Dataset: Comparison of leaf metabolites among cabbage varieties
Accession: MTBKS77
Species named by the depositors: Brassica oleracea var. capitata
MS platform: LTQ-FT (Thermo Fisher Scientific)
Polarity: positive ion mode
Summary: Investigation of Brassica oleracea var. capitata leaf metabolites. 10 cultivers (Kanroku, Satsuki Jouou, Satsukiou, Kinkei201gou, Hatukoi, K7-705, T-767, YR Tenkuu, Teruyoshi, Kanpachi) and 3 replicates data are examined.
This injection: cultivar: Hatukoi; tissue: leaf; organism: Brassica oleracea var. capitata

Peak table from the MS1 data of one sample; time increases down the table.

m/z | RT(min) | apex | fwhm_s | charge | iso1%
235.180 | 0.16 | 2.9e5 | 6 | - | -
810.374 | 0.16 | 1.2e5 | 6 | 1 | 37
378.035 | 0.16 | 1.1e5 | 9 | - | -
818.916 | 0.16 | 6.2e4 | 6 | - | -
308.002 | 0.21 | 2.3e5 | 7 | - | -
235.180 | 0.30 | 1.9e5 | 12 | 1 | 15
609.280 | 0.41 | 2.6e6 | 9 | 1 | 27
308.001 | 0.41 | 1.1e6 | 9 | 1 | 15
810.416 | 0.41 | 1.1e6 | 7 | 2 | 87
1101.698 | 0.41 | 4.6e5 | 9 | 1 | 66
311.995 | 0.41 | 2.9e5 | 9 | 1 | 18
810.399 | 0.41 | 2.1e5 | 7 | 2 | 84
810.373 | 0.41 | 2.0e5 | 7 | 2 | 83
540.612 | 0.41 | 1.7e5 | 6 | 3 | 55
376.038 | 0.41 | 1.6e5 | 9 | 1 | 12
307.998 | 0.41 | 1.6e5 | 7 | - | -
818.414 | 0.41 | 1.0e5 | 7 | 2 | 82
267.951 | 0.41 | 9.4e4 | 9 | - | -
625.276 | 0.41 | 8.6e4 | 9 | 1 | 24
236.184 | 0.41 | 7.6e4 | 7 | - | -
308.001 | 0.63 | 3.6e5 | 9 | - | -
378.035 | 0.63 | 6.3e4 | 12 | - | -
235.180 | 0.81 | 3.2e5 | 17 | 1 | 23
609.281 | 0.83 | 2.3e6 | 8 | 1 | 28
810.417 | 0.83 | 1.1e6 | 6 | 2 | 82
308.001 | 0.83 | 9.7e5 | 8 | 1 | 9
235.181 | 0.83 | 3.8e5 | 7 | 1 | 20
311.995 | 0.83 | 2.6e5 | 8 | 1 | 18
1102.703 | 0.83 | 2.5e5 | 8 | - | -
810.400 | 0.83 | 1.8e5 | 6 | 2 | 91
810.374 | 0.83 | 1.7e5 | 8 | 2 | 79
376.038 | 0.83 | 1.6e5 | 8 | 1 | 15
309.004 | 0.83 | 1.5e5 | 6 | 1 | 5
818.415 | 0.83 | 1.1e5 | 8 | 2 | 82
265.954 | 0.83 | 9.7e4 | 8 | 1 | 13
540.613 | 0.83 | 9.1e4 | 5 | - | -
235.180 | 0.98 | 2.3e5 | 9 | 1 | 24
308.001 | 1.08 | 6.2e5 | 7 | - | -
311.995 | 1.20 | 1.6e5 | 12 | - | -
235.180 | 1.26 | 3.5e5 | 18 | 1 | 22
376.038 | 1.26 | 1.5e5 | 15 | 1 | 14
540.612 | 1.26 | 1.2e5 | 8 | 3 | 75
376.038 | 1.45 | 1.8e5 | 13 | 1 | 25
311.001 | 1.45 | 1.7e5 | 11 | 1 | 5
267.951 | 1.45 | 1.2e5 | 11 | - | -
810.339 | 1.45 | 7.9e4 | 11 | 2 | 81
265.954 | 1.48 | 1.2e5 | 7 | - | -
1217.560 | 1.48 | 7.9e4 | 22 | 1 | 77
609.281 | 1.50 | 4.2e6 | 11 | 1 | 29
810.418 | 1.50 | 1.7e6 | 11 | 2 | 87
308.001 | 1.50 | 1.6e6 | 13 | 1 | 13
235.181 | 1.50 | 5.8e5 | 9 | 1 | 17
1101.702 | 1.50 | 5.6e5 | 10 | 1 | 69
609.271 | 1.50 | 5.3e5 | 7 | 1 | 21
311.995 | 1.50 | 4.8e5 | 10 | - | -
810.400 | 1.50 | 2.7e5 | 10 | 2 | 72
376.040 | 1.50 | 2.5e5 | 6 | 1 | 18
540.613 | 1.50 | 2.2e5 | 9 | 3 | 64
818.416 | 1.50 | 1.5e5 | 11 | 2 | 74
267.952 | 1.50 | 1.5e5 | 10 | - | -
1101.670 | 1.50 | 1.5e5 | 11 | 1 | 60
265.954 | 1.50 | 1.4e5 | 19 | - | -
625.277 | 1.50 | 1.2e5 | 11 | 1 | 26
1118.727 | 1.50 | 8.5e4 | 11 | 1 | 72
308.000 | 1.52 | 1.1e6 | 15 | 1 | 18
810.376 | 1.52 | 2.3e5 | 11 | 2 | 83
307.997 | 1.52 | 2.1e5 | 10 | 1 | 9
309.004 | 1.52 | 1.5e5 | 5 | 1 | 16
235.180 | 1.64 | 3.5e5 | 8 | - | -
307.998 | 1.64 | 1.6e5 | 9 | - | -
309.004 | 1.64 | 1.3e5 | 11 | - | -
307.994 | 1.64 | 1.2e5 | 9 | - | -
309.995 | 1.64 | 1.2e5 | 9 | - | -
235.179 | 1.64 | 9.9e4 | 6 | - | -
376.038 | 1.72 | 1.3e5 | 11 | - | -
267.951 | 1.72 | 6.9e4 | 6 | - | -
609.280 | 2.00 | 2.7e6 | 12 | 1 | 28
810.416 | 2.00 | 1.0e6 | 12 | 2 | 90
308.000 | 2.00 | 9.9e5 | 12 | 1 | 14
1101.698 | 2.00 | 4.8e5 | 10 | 1 | 64
311.995 | 2.00 | 2.8e5 | 12 | 1 | 16
810.372 | 2.00 | 2.3e5 | 9 | 2 | 93
810.399 | 2.00 | 2.2e5 | 12 | 2 | 103
307.998 | 2.00 | 2.1e5 | 9 | - | -
307.994 | 2.00 | 1.5e5 | 9 | 1 | 12
540.612 | 2.00 | 1.2e5 | 9 | 3 | 68
265.954 | 2.00 | 1.2e5 | 10 | - | -
818.413 | 2.00 | 1.1e5 | 12 | 2 | 75
267.951 | 2.00 | 1.0e5 | 12 | - | -
625.276 | 2.00 | 9.2e4 | 12 | 1 | 34
236.184 | 2.00 | 8.9e4 | 10 | - | -
1118.723 | 2.00 | 7.7e4 | 12 | 1 | 62
378.035 | 2.07 | 1.3e5 | 10 | 1 | 14
311.001 | 2.07 | 1.2e5 | 6 | 1 | 10
236.184 | 2.07 | 6.4e4 | 14 | - | -
235.180 | 2.20 | 1.4e5 | 11 | - | -
810.417 | 2.30 | 6.4e5 | 10 | 2 | 86
235.179 | 2.50 | 7.3e4 | 14 | - | -
609.270 | 2.52 | 1.4e5 | 10 | - | -
378.035 | 2.52 | 1.4e5 | 17 | - | -
236.184 | 2.52 | 6.7e4 | 18 | - | -
308.002 | 2.55 | 3.3e5 | 15 | - | -
235.179 | 2.60 | 7.3e4 | 8 | - | -
609.281 | 2.63 | 3.5e6 | 6 | 1 | 28
810.416 | 2.63 | 1.7e6 | 6 | 2 | 82
308.001 | 2.63 | 1.5e6 | 6 | 1 | 13
235.180 | 2.63 | 5.0e5 | 6 | 1 | 19
1101.699 | 2.63 | 4.9e5 | 13 | 1 | 62
311.995 | 2.63 | 3.7e5 | 4 | 1 | 19
810.374 | 2.63 | 2.2e5 | 6 | 2 | 91
540.612 | 2.63 | 2.1e5 | 6 | 3 | 89
376.038 | 2.63 | 2.1e5 | 6 | 1 | 15
818.415 | 2.63 | 1.6e5 | 6 | 2 | 85
265.954 | 2.63 | 1.4e5 | 6 | - | -
267.951 | 2.63 | 1.3e5 | 6 | - | -
625.276 | 2.63 | 1.2e5 | 6 | 1 | 25
1217.557 | 2.63 | 1.1e5 | 13 | 1 | 75
1118.724 | 2.63 | 9.8e4 | 13 | 1 | 61
380.032 | 2.63 | 6.2e4 | 6 | - | -
1360.762 | 2.63 | 6.1e4 | 11 | 2 | 171
235.180 | 2.89 | 2.7e5 | 12 | - | -
311.995 | 2.89 | 1.7e5 | 9 | - | -
811.922 | 2.89 | 1.1e5 | 7 | 1 | 8
378.036 | 2.89 | 1.0e5 | 7 | - | -
540.613 | 2.89 | 7.4e4 | 7 | 3 | 61
810.439 | 2.89 | 6.1e4 | 7 | 2 | 89
308.001 | 2.91 | 6.4e5 | 9 | 1 | 13
376.038 | 3.03 | 1.1e5 | 6 | - | -
609.281 | 3.18 | 2.7e6 | 17 | - | -
810.416 | 3.18 | 1.2e6 | 17 | 2 | 87
308.001 | 3.18 | 1.1e6 | 13 | 1 | 15
235.180 | 3.18 | 4.1e5 | 15 | 1 | 20
1102.703 | 3.18 | 3.1e5 | 17 | - | -
311.995 | 3.18 | 2.6e5 | 17 | 1 | 18
810.374 | 3.18 | 2.1e5 | 15 | 2 | 86
810.900 | 3.18 | 2.1e5 | 13 | 1 | 14
376.038 | 3.18 | 1.8e5 | 13 | - | -
307.998 | 3.18 | 1.6e5 | 12 | 1 | 16
611.288 | 3.18 | 1.5e5 | 17 | - | -
378.035 | 3.18 | 1.5e5 | 17 | - | -
265.954 | 3.18 | 1.2e5 | 17 | 1 | 5
625.276 | 3.18 | 1.0e5 | 13 | - | -
540.947 | 3.18 | 9.7e4 | 12 | - | -
818.916 | 3.18 | 9.0e4 | 13 | 1 | 14
1218.562 | 3.18 | 6.5e4 | 17 | 1 | 43
810.437 | 3.23 | 7.8e4 | 17 | 1 | 49
1118.725 | 3.23 | 6.6e4 | 17 | 1 | 68
609.238 | 3.23 | 6.2e4 | 17 | 1 | 19
265.954 | 3.23 | 6.1e4 | 10 | 1 | 10
610.284 | 3.25 | 7.7e5 | 17 | - | -
1101.700 | 3.25 | 4.9e5 | 15 | - | -
810.399 | 3.25 | 2.4e5 | 15 | 1 | 34
540.612 | 3.25 | 1.6e5 | 10 | - | -
818.414 | 3.25 | 1.3e5 | 17 | - | -
1103.706 | 3.25 | 1.1e5 | 15 | 1 | 22
267.951 | 3.25 | 1.0e5 | 10 | - | -
1361.766 | 3.25 | 6.8e4 | 17 | 1 | 29
609.280 | 3.43 | 2.1e6 | 7 | 1 | 30
810.416 | 3.43 | 9.1e5 | 7 | 2 | 81
308.000 | 3.43 | 8.7e5 | 7 | 1 | 15
1101.697 | 3.43 | 3.7e5 | 7 | 1 | 75
311.995 | 3.43 | 2.1e5 | 7 | 1 | 20
810.372 | 3.43 | 2.0e5 | 7 | 2 | 84
810.398 | 3.43 | 1.8e5 | 7 | 2 | 90
307.998 | 3.43 | 1.7e5 | 7 | - | -
307.994 | 3.43 | 1.1e5 | 7 | 1 | 13
818.413 | 3.43 | 9.6e4 | 7 | 2 | 70
625.276 | 3.43 | 9.0e4 | 7 | 1 | 21
265.954 | 3.43 | 9.0e4 | 7 | - | -
540.612 | 3.43 | 8.3e4 | 5 | 3 | 89
267.951 | 3.43 | 7.7e4 | 12 | - | -
236.184 | 3.43 | 7.6e4 | 7 | - | -
235.179 | 3.43 | 7.3e4 | 9 | 1 | 21
235.180 | 3.63 | 2.0e5 | 16 | 1 | 12
308.002 | 3.69 | 2.1e5 | 9 | - | -
378.035 | 3.82 | 6.2e4 | 9 | - | -
609.269 | 3.92 | 6.2e4 | 14 | - | -
308.000 | 4.05 | 7.1e5 | 10 | - | -
1101.699 | 4.05 | 3.6e5 | 12 | 1 | 67
235.180 | 4.05 | 3.1e5 | 9 | 1 | 20
609.258 | 4.05 | 2.6e5 | 12 | 1 | 24
311.995 | 4.05 | 2.0e5 | 10 | 1 | 21
810.374 | 4.05 | 1.8e5 | 12 | 2 | 81
307.998 | 4.05 | 1.4e5 | 10 | - | -
309.995 | 4.05 | 1.3e5 | 10 | - | -
307.994 | 4.05 | 1.1e5 | 9 | 1 | 15
311.001 | 4.05 | 1.0e5 | 10 | - | -
818.414 | 4.05 | 9.8e4 | 12 | - | -
235.179 | 4.05 | 8.7e4 | 7 | 1 | 11
540.946 | 4.05 | 6.8e4 | 7 | - | -
1118.724 | 4.05 | 6.4e4 | 13 | - | -
810.399 | 4.09 | 1.3e5 | 10 | 2 | 101
810.416 | 4.14 | 8.5e5 | 12 | 2 | 82
376.038 | 4.14 | 1.4e5 | 12 | 1 | 14
540.612 | 4.14 | 7.4e4 | 10 | - | -
265.954 | 4.14 | 7.2e4 | 12 | - | -
818.916 | 4.14 | 6.0e4 | 10 | 1 | 16
308.001 | 4.17 | 6.6e5 | 5 | - | -
308.001 | 4.39 | 1.1e6 | 6 | 1 | 13
610.284 | 4.39 | 7.2e5 | 13 | 1 | 20
811.420 | 4.39 | 5.0e5 | 13 | 1 | 9
311.995 | 4.39 | 2.8e5 | 6 | 1 | 18
376.038 | 4.39 | 1.8e5 | 6 | - | -
811.921 | 4.39 | 1.7e5 | 13 | - | -
810.374 | 4.39 | 1.7e5 | 6 | 2 | 80
540.613 | 4.39 | 1.6e5 | 6 | 3 | 69
378.035 | 4.39 | 1.5e5 | 6 | 1 | 15
818.415 | 4.39 | 1.3e5 | 13 | 2 | 78
265.954 | 4.39 | 1.1e5 | 13 | 1 | 9
810.437 | 4.39 | 9.8e4 | 13 | 2 | 98
625.276 | 4.39 | 8.9e4 | 13 | 1 | 32
609.239 | 4.39 | 8.1e4 | 12 | 1 | 21
236.184 | 4.39 | 8.0e4 | 15 | - | -
1103.705 | 4.39 | 7.5e4 | 16 | - | -
810.338 | 4.39 | 6.7e4 | 17 | 2 | 87
309.991 | 4.39 | 6.5e4 | 13 | - | -
308.004 | 4.47 | 7.9e4 | 9 | - | -
609.283 | 4.50 | 2.8e6 | 7 | - | -
810.420 | 4.50 | 1.2e6 | 7 | 2 | 92
308.001 | 4.50 | 9.3e5 | 7 | 1 | 8
235.181 | 4.50 | 4.3e5 | 15 | - | -
311.995 | 4.50 | 3.2e5 | 7 | - | -
810.401 | 4.50 | 1.7e5 | 7 | 2 | 94
611.297 | 4.50 | 1.5e5 | 9 | - | -
811.937 | 4.50 | 1.4e5 | 12 | - | -
378.036 | 4.50 | 1.2e5 | 9 | 1 | 15
1123.716 | 4.50 | 9.6e4 | 10 | 1 | 66
818.931 | 4.50 | 8.9e4 | 13 | - | -
311.004 | 4.50 | 7.1e4 | 9 | - | -
265.955 | 4.50 | 6.0e4 | 10 | - | -
307.994 | 4.54 | 9.3e4 | 9 | 1 | 19
308.002 | 4.69 | 3.6e5 | 10 | - | -
810.416 | 4.72 | 1.1e6 | 10 | 2 | 87
309.997 | 4.72 | 8.5e5 | 10 | - | -
235.180 | 4.72 | 4.1e5 | 7 | 1 | 9
311.995 | 4.72 | 2.4e5 | 9 | 1 | 18
810.374 | 4.72 | 1.7e5 | 10 | 2 | 84
376.038 | 4.72 | 1.6e5 | 10 | 1 | 14
540.612 | 4.72 | 1.3e5 | 7 | 3 | 61
818.414 | 4.72 | 1.2e5 | 10 | 2 | 73
265.954 | 4.72 | 9.3e4 | 9 | - | -
267.951 | 4.72 | 8.7e4 | 10 | - | -
625.276 | 4.72 | 8.5e4 | 10 | - | -
1361.765 | 4.72 | 7.0e4 | 10 | - | -
609.238 | 4.72 | 6.5e4 | 10 | - | -
811.402 | 4.72 | 6.5e4 | 10 | - | -
308.001 | 4.93 | 1.7e5 | 10 | - | -
308.001 | 5.12 | 6.4e5 | 11 | - | -
609.270 | 5.12 | 9.5e4 | 14 | - | -
235.180 | 5.14 | 2.8e5 | 14 | 1 | 2
810.374 | 5.17 | 1.3e5 | 9 | 2 | 84
810.400 | 5.17 | 1.2e5 | 9 | 2 | 90
309.995 | 5.17 | 8.0e4 | 7 | - | -
308.001 | 5.32 | 7.4e5 | 8 | 1 | 1
311.995 | 5.32 | 1.7e5 | 8 | 1 | 27
810.417 | 5.35 | 1.0e6 | 10 | 2 | 88
1101.700 | 5.35 | 2.8e5 | 14 | 1 | 66
810.376 | 5.35 | 1.3e5 | 10 | 2 | 82
309.004 | 5.35 | 1.2e5 | 15 | 1 | 4
818.415 | 5.35 | 9.5e4 | 10 | 2 | 86
265.954 | 5.35 | 8.0e4 | 9 | - | -
609.281 | 5.37 | 2.1e6 | 15 | 1 | 29
308.001 | 5.37 | 9.3e5 | 10 | 1 | 1
235.180 | 5.37 | 3.6e5 | 15 | - | -
378.035 | 5.37 | 1.3e5 | 9 | 1 | 11
540.613 | 5.37 | 1.1e5 | 10 | - | -
267.951 | 5.37 | 8.9e4 | 12 | - | -
625.277 | 5.37 | 7.0e4 | 14 | 1 | 23
540.947 | 5.67 | 2.2e5 | 11 | - | -
609.281 | 5.70 | 4.2e6 | 12 | 1 | 28
1101.699 | 5.70 | 7.4e5 | 12 | 1 | 64
235.180 | 5.70 | 5.8e5 | 8 | 1 | 2
810.374 | 5.70 | 3.3e5 | 12 | 2 | 84
810.399 | 5.70 | 3.2e5 | 11 | 2 | 86
307.998 | 5.70 | 2.7e5 | 7 | 1 | 16
376.038 | 5.70 | 2.2e5 | 18 | - | -
309.004 | 5.70 | 2.1e5 | 11 | 1 | 4
307.994 | 5.70 | 2.0e5 | 12 | 1 | 15
818.414 | 5.70 | 1.8e5 | 12 | 2 | 73
625.276 | 5.70 | 1.3e5 | 12 | 1 | 28
235.179 | 5.70 | 1.2e5 | 14 | 1 | 23
1115.557 | 5.70 | 6.3e4 | 11 | - | -
308.001 | 5.72 | 1.5e6 | 12 | 1 | 14
311.995 | 5.72 | 4.1e5 | 8 | 1 | 17
265.953 | 5.72 | 1.3e5 | 7 | - | -
236.184 | 5.72 | 1.1e5 | 12 | - | -
1217.558 | 5.72 | 1.0e5 | 32 | 1 | 87
810.416 | 5.75 | 1.6e6 | 12 | 2 | 88
540.612 | 5.75 | 2.3e5 | 11 | - | -
378.035 | 5.75 | 2.1e5 | 19 | - | -
267.951 | 5.75 | 1.4e5 | 12 | - | -
609.238 | 5.75 | 1.1e5 | 12 | 1 | 27
1360.762 | 5.75 | 7.4e4 | 12 | 2 | 180
380.032 | 5.75 | 6.9e4 | 18 | - | -
541.282 | 5.75 | 6.7e4 | 11 | - | -
308.001 | 5.77 | 1.3e6 | 9 | 1 | 1
1118.724 | 5.77 | 9.6e4 | 18 | - | -
265.954 | 5.79 | 1.3e5 | 17 | - | -
311.001 | 5.82 | 1.8e5 | 27 | - | -
267.951 | 5.98 | 8.0e4 | 14 | - | -
235.180 | 6.00 | 3.5e5 | 13 | - | -
265.954 | 6.12 | 8.5e4 | 7 | - | -
609.270 | 6.15 | 1.5e5 | 12 | - | -
519.177 | 6.20 | 1.2e5 | 6 | 1 | 16
325.117 | 6.28 | 2.9e5 | 12 | - | -
427.095 | 6.28 | 7.6e4 | 6 | - | -
1189.433 | 6.30 | 8.0e4 | 9 | 1 | 43
381.078 | 6.34 | 2.7e5 | 11 | 1 | 17
494.153 | 6.37 | 1.7e5 | 27 | 1 | 25
276.119 | 6.40 | 4.5e5 | 7 | - | -
618.235 | 6.40 | 3.6e5 | 7 | 1 | 17
276.117 | 6.40 | 1.0e5 | 10 | - | -
343.123 | 6.40 | 6.2e4 | 11 | - | -
458.186 | 6.42 | 3.7e5 | 7 | - | -
490.176 | 6.46 | 5.0e5 | 9 | 1 | 11
685.239 | 6.46 | 1.2e5 | 11 | - | -
522.202 | 6.46 | 1.2e5 | 9 | - | -
360.146 | 6.46 | 7.4e4 | 23 | - | -
652.229 | 6.46 | 7.3e4 | 7 | - | -
360.141 | 6.46 | 7.1e4 | 21 | 1 | 18
503.208 | 6.46 | 6.8e4 | 9 | - | -
490.161 | 6.46 | 6.6e4 | 9 | - | -
360.150 | 6.49 | 5.7e5 | 23 | 1 | 15
702.266 | 6.49 | 3.2e5 | 19 | 1 | 26
1044.382 | 6.49 | 1.4e5 | 15 | 1 | 46
264.071 | 6.52 | 3.9e5 | 10 | - | -
723.195 | 6.52 | 1.5e5 | 21 | - | -
264.070 | 6.52 | 9.0e4 | 17 | - | -
264.067 | 6.52 | 7.0e4 | 12 | - | -
606.187 | 6.52 | 6.8e4 | 12 | 1 | 34
504.192 | 6.55 | 4.0e5 | 7 | 1 | 21
381.079 | 6.55 | 2.7e5 | 26 | 1 | 17
489.192 | 6.55 | 9.7e4 | 19 | 1 | 22
325.113 | 6.57 | 1.7e5 | 19 | - | -
677.180 | 6.57 | 9.0e4 | 7 | - | -
335.064 | 6.57 | 8.0e4 | 7 | - | -
623.214 | 6.60 | 7.4e4 | 11 | - | -
522.202 | 6.66 | 1.2e5 | 9 | - | -
235.181 | 6.73 | 1.2e5 | 11 | - | -
263.016 | 6.73 | 1.0e5 | 13 | - | -
242.087 | 6.78 | 1.3e5 | 14 | - | -
810.415 | 6.78 | 1.0e5 | 18 | - | -
378.035 | 6.81 | 2.7e5 | 43 | - | -
424.040 | 6.87 | 6.0e5 | 8 | - | -
441.066 | 6.87 | 2.8e5 | 6 | - | -
1102.698 | 6.87 | 1.1e5 | 52 | 1 | 24
308.091 | 6.92 | 6.4e5 | 10 | - | -
308.088 | 6.92 | 1.8e5 | 10 | - | -
664.116 | 6.92 | 6.5e4 | 8 | - | -
159.112 | 6.95 | 2.7e5 | 10 | - | -
460.202 | 6.95 | 6.3e4 | 12 | - | -
380.032 | 7.21 | 8.6e4 | 97 | - | -
210.061 | 7.98 | 7.0e4 | 39 | - | -
380.032 | 8.19 | 8.1e4 | 19 | 1 | 23
235.180 | 8.71 | 1.5e5 | 44 | 1 | 19
308.091 | 10.04 | 1.4e6 | 6 | - | -
308.088 | 10.04 | 3.6e5 | 6 | - | -
308.085 | 10.04 | 2.7e5 | 6 | - | -
409.019 | 10.23 | 9.4e4 | 13 | - | -
210.061 | 10.26 | 1.8e5 | 13 | 1 | 5
402.087 | 10.26 | 9.0e4 | 12 | 1 | 15
210.061 | 10.40 | 6.4e4 | 10 | - | -
235.180 | 10.46 | 1.5e5 | 108 | - | -
259.092 | 10.84 | 8.4e4 | 10 | 1 | 18
307.083 | 11.27 | 1.0e5 | 15 | 2 | 19
173.128 | 11.71 | 6.7e4 | 16 | - | -
173.128 | 12.11 | 4.4e5 | 12 | 1 | 2
173.126 | 12.11 | 8.5e4 | 11 | 1 | 11
384.222 | 12.14 | 1.1e5 | 9 | - | -
263.140 | 12.17 | 6.3e4 | 10 | - | -
263.142 | 12.20 | 2.5e5 | 13 | - | -
297.039 | 12.27 | 6.4e4 | 16 | - | -
268.104 | 12.30 | 9.9e4 | 6 | - | -
235.181 | 12.43 | 1.4e5 | 12 | - | -
173.128 | 12.51 | 2.7e5 | 13 | - | -
270.154 | 12.51 | 1.2e5 | 27 | 1 | 11
384.222 | 12.54 | 6.7e5 | 10 | 1 | 16
384.218 | 12.54 | 1.2e5 | 10 | 1 | 16
384.213 | 12.54 | 9.8e4 | 10 | 1 | 15
416.194 | 12.54 | 7.1e4 | 10 | - | -
173.129 | 12.57 | 2.7e5 | 7 | - | -
270.154 | 12.77 | 5.1e5 | 14 | 1 | 9
505.249 | 12.77 | 4.3e5 | 10 | 1 | 22
253.128 | 12.77 | 2.4e5 | 10 | 1 | 11
270.150 | 12.77 | 8.7e4 | 8 | - | -
253.126 | 12.79 | 7.4e4 | 10 | - | -
798.287 | 13.01 | 8.4e4 | 9 | 1 | 40
781.261 | 13.01 | 7.6e4 | 9 | 1 | 35
469.353 | 13.33 | 6.0e4 | 78 | - | -
325.139 | 13.77 | 5.9e5 | 11 | 1 | 14
325.136 | 13.77 | 1.2e5 | 13 | 1 | 12
325.132 | 13.77 | 7.6e4 | 11 | 1 | 9
235.180 | 13.88 | 1.9e5 | 93 | 1 | 22
506.186 | 14.50 | 1.2e5 | 11 | 1 | 18
482.089 | 14.53 | 9.0e4 | 17 | 1 | 22
385.106 | 14.56 | 7.4e4 | 15 | 1 | 20
207.113 | 14.66 | 4.5e5 | 9 | 1 | 7
166.086 | 14.66 | 2.7e5 | 9 | 1 | 10
166.086 | 14.69 | 3.0e5 | 7 | 1 | 9
235.181 | 14.69 | 1.7e5 | 10 | - | -
